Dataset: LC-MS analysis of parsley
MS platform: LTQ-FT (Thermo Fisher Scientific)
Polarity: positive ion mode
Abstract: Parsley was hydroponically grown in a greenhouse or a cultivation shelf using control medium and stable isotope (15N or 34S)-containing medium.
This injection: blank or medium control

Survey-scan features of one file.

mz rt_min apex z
690.6569 86.75 4.9e3 -
1381.2560 86.79 5.6e3 -
581.5976 86.83 9.4e3 -
329.2871 86.90 7.6e3 1
480.4520 87.01 6.5e3 -
552.5166 87.05 5.1e3 -
850.0124 87.05 4.3e3 -
581.5821 87.16 9.6e3 -
526.1953 87.16 9.0e3 -
690.6242 87.16 5.8e3 -
486.3792 87.20 5.9e3 -
480.4456 87.27 4.7e3 -
1105.0051 87.31 4.9e3 -
650.0221 87.38 7.1e3 -
526.2103 87.38 7.0e3 -
613.9095 87.38 5.0e3 -
341.2507 87.42 9.4e3 -
650.0409 87.49 9.0e3 -
526.2276 87.49 8.7e3 -
480.4684 87.49 6.9e3 -
613.9271 87.49 6.4e3 -
736.7084 87.49 6.3e3 -
552.5350 87.49 6.1e3 -
690.6659 87.49 5.7e3 -
442.0329 87.49 4.6e3 -
328.2748 87.53 6.5e3 -
581.6291 87.57 8.7e3 -
329.2870 87.57 6.7e3 -
884.5939 87.57 4.3e3 1
526.2176 87.68 8.1e3 -
613.9003 87.72 5.6e3 -
581.5914 87.75 7.6e3 -
650.0115 87.79 7.2e3 -
280.2636 87.83 8.2e3 1
468.3685 87.83 4.8e3 -
649.9731 87.83 4.4e3 -
849.9860 87.83 4.2e3 -
526.2046 87.87 7.5e3 -
1381.1995 87.87 5.7e3 -
613.8903 87.87 5.2e3 -
649.9862 87.90 7.4e3 -
649.9990 87.90 6.5e3 -
526.1883 87.90 6.2e3 -
736.6619 87.90 5.3e3 -
480.4273 87.90 4.8e3 -
486.3791 87.94 7.3e3 1
581.5655 87.98 7.3e3 -
526.1804 87.98 6.5e3 -
328.2748 88.05 5.4e3 -
613.9020 88.09 6.7e3 -
736.6772 88.09 6.2e3 -
690.6374 88.09 5.5e3 -
526.1961 88.12 7.0e3 -
1381.2467 88.16 5.8e3 -
354.3186 88.16 5.6e3 1
690.6463 88.27 6.8e3 -
512.2732 88.27 5.6e3 -
1105.0119 88.27 4.7e3 -
442.0187 88.27 4.5e3 -
736.6876 88.31 6.4e3 -
552.5204 88.31 5.2e3 -
850.0172 88.31 4.9e3 -
581.6002 88.39 9.3e3 -
650.0200 88.39 9.2e3 -
526.2104 88.39 9.0e3 -
480.4543 88.39 6.8e3 -
613.9101 88.39 6.7e3 -
341.2507 88.42 8.8e3 -
581.6110 88.46 9.9e3 -
329.2870 88.46 8.7e3 -
392.2279 88.46 4.2e3 -
650.0343 88.50 8.8e3 -
526.2233 88.50 8.6e3 -
480.4669 88.50 6.1e3 -
392.2877 88.50 4.3e3 -
526.1928 88.57 6.4e3 -
436.2541 88.57 4.4e3 -
690.6202 88.61 4.3e3 -
480.4458 88.65 4.9e3 -
581.5909 88.68 9.4e3 -
650.0117 88.68 8.4e3 -
736.6768 88.68 6.4e3 -
613.9011 88.68 5.9e3 -
442.0101 88.68 4.2e3 -
581.5624 88.72 6.5e3 -
649.9804 88.72 5.0e3 -
526.2145 88.83 8.5e3 -
329.2870 88.83 7.2e3 -
318.2403 88.83 6.6e3 -
480.4582 88.83 6.0e3 -
650.0103 88.91 9.1e3 -
328.2747 88.91 6.3e3 -
736.6687 88.91 6.3e3 -
849.9926 88.91 4.3e3 -
650.0475 88.94 6.0e3 -
581.5806 88.98 1.0e4 -
649.9960 88.98 8.7e3 -
552.5011 88.98 4.9e3 -
297.2423 88.98 4.7e3 -
526.1912 89.02 8.9e3 -
1381.2113 89.02 6.5e3 -
613.8854 89.02 5.9e3 -
324.2071 89.05 7.0e3 -
613.9260 89.05 5.5e3 -
581.5965 89.09 8.3e3 -
480.4384 89.13 6.5e3 -
690.6221 89.13 5.3e3 -
526.1970 89.16 9.6e3 -
1104.9781 89.16 5.1e3 -
314.2690 89.20 4.2e3 -
552.5086 89.24 5.0e3 -
480.4219 89.28 5.6e3 -
297.2425 89.28 4.6e3 -
581.5722 89.28 4.3e3 -
647.4369 89.31 5.4e3 -
442.0106 89.31 4.5e3 -
650.0071 89.35 9.5e3 -
850.0063 89.35 4.5e3 -
526.2019 89.39 7.9e3 -
526.2079 89.46 7.9e3 -
328.2747 89.50 6.3e3 -
613.8877 89.50 6.2e3 -
329.2871 89.53 7.1e3 -
442.0035 89.53 4.4e3 -
361.2697 89.57 4.3e3 -
603.4108 89.65 7.6e3 -
480.4486 89.65 6.4e3 -
581.6020 89.79 7.0e3 -
552.5353 89.87 4.5e3 -
526.2241 89.90 8.6e3 -
297.2424 89.94 4.4e3 -
526.2311 89.94 4.2e3 -
1381.2626 89.98 6.6e3 -
480.4605 89.98 6.3e3 -
442.0247 89.98 4.7e3 -
559.3845 90.01 5.7e3 1
644.5913 90.01 4.9e3 -
318.2403 90.05 8.8e3 1
581.5952 90.09 8.6e3 -
650.0164 90.09 8.0e3 -
526.2068 90.09 7.8e3 -
613.9057 90.09 6.0e3 -
1381.2398 90.09 5.9e3 -
736.6817 90.09 5.7e3 -
690.6411 90.09 5.4e3 -
480.4524 90.09 5.4e3 -
552.5153 90.09 5.0e3 -
850.0135 90.09 4.3e3 -
581.5820 90.16 8.3e3 -
649.9995 90.16 7.9e3 -
526.1924 90.16 7.8e3 -
613.8899 90.16 5.7e3 -
736.6616 90.16 5.6e3 -
480.4380 90.16 5.3e3 -
690.6218 90.16 5.0e3 -
552.5041 90.16 4.8e3 -
341.2506 90.23 7.7e3 -
329.2871 90.23 7.5e3 -
850.0352 90.31 4.9e3 -
328.2746 90.34 7.2e3 -
581.6232 90.34 5.4e3 -
526.2178 90.42 9.8e3 -
650.0294 90.42 9.3e3 -
613.9181 90.42 7.0e3 -
480.4614 90.42 6.9e3 -
515.3580 90.49 5.1e3 -
581.6161 90.57 9.6e3 -
526.2261 90.57 9.0e3 -
650.0396 90.57 8.8e3 -
1381.2760 90.57 7.1e3 -
613.9274 90.57 6.5e3 -
736.7080 90.57 6.3e3 -
480.4673 90.57 6.2e3 -
1105.0305 90.57 5.7e3 -
552.5357 90.57 5.6e3 -
1004.5752 90.57 4.3e3 -
512.2728 90.60 5.1e3 -
736.6981 90.64 6.7e3 -
361.2698 90.71 5.5e3 1
581.5946 90.75 9.3e3 -
526.2066 90.75 7.4e3 -
736.6799 90.75 6.2e3 -
590.4011 90.86 5.1e3 -
471.3318 90.90 4.5e3 1
329.2871 90.93 6.5e3 -
613.9334 90.93 6.0e3 -
324.2071 90.97 6.5e3 -
568.3881 90.97 6.1e3 -
480.4459 90.97 5.7e3 -
414.4306 91.05 8.5e3 1
581.5993 91.08 9.0e3 -
526.2104 91.08 7.8e3 -
1381.2397 91.08 6.4e3 -
1105.0074 91.08 4.7e3 -
613.9074 91.12 5.8e3 -
318.2403 91.12 4.5e3 -
552.5404 91.16 5.7e3 -
568.8895 91.16 5.1e3 -
266.2327 91.20 9.5e3 -
581.5893 91.27 7.1e3 -
581.6127 91.39 9.8e3 -
526.2223 91.39 9.5e3 -
650.0327 91.39 9.2e3 -
480.4648 91.39 7.2e3 -
354.3187 91.39 7.0e3 -
613.9245 91.39 6.8e3 -
552.5326 91.39 5.4e3 -
546.8764 91.39 4.5e3 2
409.2865 91.39 4.2e3 -
581.6293 91.47 7.6e3 -
526.2369 91.47 6.8e3 -
613.9380 91.47 5.8e3 -
546.3748 91.51 7.7e3 1
650.0215 91.54 8.1e3 -
581.5912 91.54 7.2e3 -
480.4489 91.54 4.5e3 -
650.0125 91.62 7.2e3 -
581.5763 91.62 4.7e3 -
442.0299 91.65 4.8e3 -
526.2203 91.69 8.2e3 -
480.4621 91.69 6.3e3 -
399.2508 91.69 5.9e3 -
690.6570 91.69 5.8e3 -
1105.0380 91.69 5.2e3 -
552.5303 91.69 5.1e3 -
277.1799 91.69 4.5e3 -
745.5023 91.73 8.0e3 -
650.0321 91.73 7.6e3 -
613.9198 91.73 6.2e3 -
581.6271 91.76 8.6e3 -
328.2748 91.76 6.7e3 -
613.9389 91.76 5.8e3 -
1030.6906 91.76 4.3e3 -
524.3614 91.80 8.7e3 2
526.2113 91.88 5.3e3 -
1105.0108 91.88 4.3e3 -
526.2382 91.99 9.2e3 -
480.4834 91.99 7.1e3 -
613.9462 91.99 7.0e3 -
690.6794 91.99 5.5e3 -
442.0450 91.99 4.5e3 -
667.6074 91.99 4.4e3 -
526.2491 92.02 6.4e3 -
526.2572 92.02 5.4e3 -
581.6503 92.02 5.0e3 -
552.5511 92.02 5.0e3 -
502.3485 92.10 8.2e3 2
650.0455 92.14 8.8e3 -
480.4697 92.14 5.9e3 -
581.6192 92.17 9.4e3 -
613.9295 92.17 6.8e3 -
690.6685 92.17 5.6e3 -
650.0602 92.25 7.2e3 -
690.6868 92.25 4.9e3 -
986.6641 92.29 5.6e3 -
613.9343 92.36 5.6e3 -
581.6004 92.40 8.8e3 -
329.2871 92.40 8.4e3 -
942.6374 92.44 8.3e3 -
324.2071 92.44 5.4e3 -
389.1120 92.44 4.7e3 1
480.3350 92.51 6.1e3 2
943.6405 92.55 5.2e3 1
613.9155 92.62 7.0e3 -
526.2067 92.62 6.1e3 -
650.0143 92.62 4.9e3 -
526.2156 92.66 9.7e3 -
480.4581 92.66 6.9e3 -
736.6930 92.66 6.1e3 -
690.6503 92.66 5.9e3 -
552.5255 92.66 5.8e3 -
581.5866 92.69 8.5e3 -
613.8944 92.69 6.2e3 -
736.6733 92.69 5.6e3 -
522.2492 92.77 8.1e3 1
343.2664 92.77 7.4e3 -
329.2871 92.84 6.9e3 -
526.2235 92.88 9.2e3 -
650.0367 92.88 9.2e3 -
480.4668 92.88 7.0e3 -
1381.2766 92.88 6.4e3 -
850.0413 92.88 4.8e3 -
442.0259 92.88 4.4e3 -
1105.0628 92.92 5.5e3 -
581.6256 92.96 9.2e3 -
650.0499 92.96 8.8e3 -
526.2353 92.96 8.2e3 -
613.9371 92.96 6.5e3 -
736.7198 92.96 6.0e3 -
480.4743 92.96 5.8e3 -
552.5449 92.96 4.5e3 -
1105.0392 93.07 5.6e3 -
442.0309 93.07 4.4e3 -
581.5764 93.14 6.1e3 -
526.1911 93.14 6.0e3 -
484.2544 93.18 5.4e3 -
581.6063 93.25 9.5e3 -
650.0294 93.29 8.2e3 -
480.4601 93.29 6.2e3 -
736.6753 93.33 4.9e3 -
581.5939 93.40 7.8e3 -
526.2061 93.40 7.3e3 -
650.0116 93.40 6.8e3 -
480.4459 93.40 5.1e3 -
690.6397 93.40 4.2e3 -
581.5858 93.44 7.4e3 -
526.1976 93.44 6.6e3 -
650.0478 93.52 7.2e3 -
613.9347 93.52 5.6e3 -
690.6704 93.55 5.2e3 -
581.6224 93.59 8.4e3 -
736.7131 93.59 6.4e3 -
341.2507 93.59 4.3e3 -
613.9240 93.66 6.8e3 -
650.0330 93.70 8.8e3 -
1381.2609 93.70 6.3e3 -
690.6580 93.70 5.6e3 -
552.5307 93.70 4.9e3 -
372.3473 93.70 4.5e3 -
850.0277 93.70 4.5e3 -
354.3187 93.70 4.4e3 -
526.2415 93.74 9.0e3 -
480.4824 93.74 6.9e3 -
324.2071 93.74 5.5e3 -
480.4553 93.78 6.3e3 -
552.5199 93.78 5.0e3 -
766.5319 93.85 9.6e3 -
480.4670 93.85 7.3e3 -
526.2432 93.89 8.3e3 -
581.6398 93.92 9.3e3 -
480.4888 93.92 6.2e3 -
736.7354 93.92 5.6e3 -
442.0490 93.92 4.8e3 -
650.0408 94.04 9.4e3 -
526.2239 94.04 9.3e3 -
650.0520 94.07 9.3e3 -
526.2323 94.07 9.1e3 -
480.4728 94.07 6.9e3 -
690.6688 94.07 6.4e3 -
736.7130 94.07 6.3e3 -
850.0473 94.07 4.7e3 -
552.5437 94.07 4.7e3 -
354.3187 94.15 5.2e3 -
767.5351 94.15 4.4e3 -
581.6001 94.18 8.3e3 -
722.5056 94.22 8.8e3 1
650.0191 94.22 8.1e3 -
613.9102 94.22 5.8e3 -
480.4513 94.26 5.6e3 -
736.7001 94.30 6.6e3 -
329.2871 94.30 5.8e3 -
552.5287 94.30 5.0e3 -
279.1591 94.37 6.9e3 -
581.5868 94.37 4.7e3 -
650.0206 94.41 9.3e3 -
736.6862 94.41 6.7e3 -
526.2145 94.44 9.7e3 -
266.2327 94.44 8.7e3 -
480.4582 94.44 7.2e3 -
1381.2499 94.44 7.0e3 -
552.5219 94.44 6.0e3 -
690.6537 94.44 6.0e3 -
343.2665 94.44 5.8e3 -
1105.0140 94.44 5.8e3 -
298.2742 94.44 5.6e3 -
442.0179 94.44 4.5e3 -
650.0296 94.48 9.0e3 -
613.9167 94.48 7.6e3 -
850.0209 94.48 5.6e3 -
789.3133 94.48 4.2e3 -
480.4737 94.55 7.6e3 -
736.7125 94.55 6.3e3 -
690.6664 94.55 5.6e3 -
581.6113 94.63 8.3e3 -
329.2871 94.63 7.7e3 -
480.4824 94.70 5.3e3 -
678.4794 94.74 9.1e3 -
480.4923 94.74 8.7e3 -
554.1764 94.74 7.2e3 1
581.6459 94.74 7.0e3 -
1381.2889 94.78 6.8e3 -
1105.0456 94.78 5.5e3 -
328.2748 94.81 7.4e3 -
581.6231 94.93 9.5e3 -
526.2319 94.93 8.6e3 -
613.9345 94.93 7.5e3 -
552.5421 94.93 4.8e3 -
467.3845 95.00 5.1e3 -
480.4926 95.00 4.4e3 -
297.2425 95.00 4.2e3 -
341.2508 95.04 4.5e3 -
526.2150 95.11 9.2e3 -
280.2637 95.11 4.7e3 -
1381.2574 95.15 6.6e3 -
736.6921 95.15 6.5e3 -
690.6500 95.15 5.8e3 -
1105.0215 95.15 5.4e3 -
850.0260 95.15 4.5e3 -
428.3375 95.15 4.4e3 -
581.6285 95.18 7.9e3 -
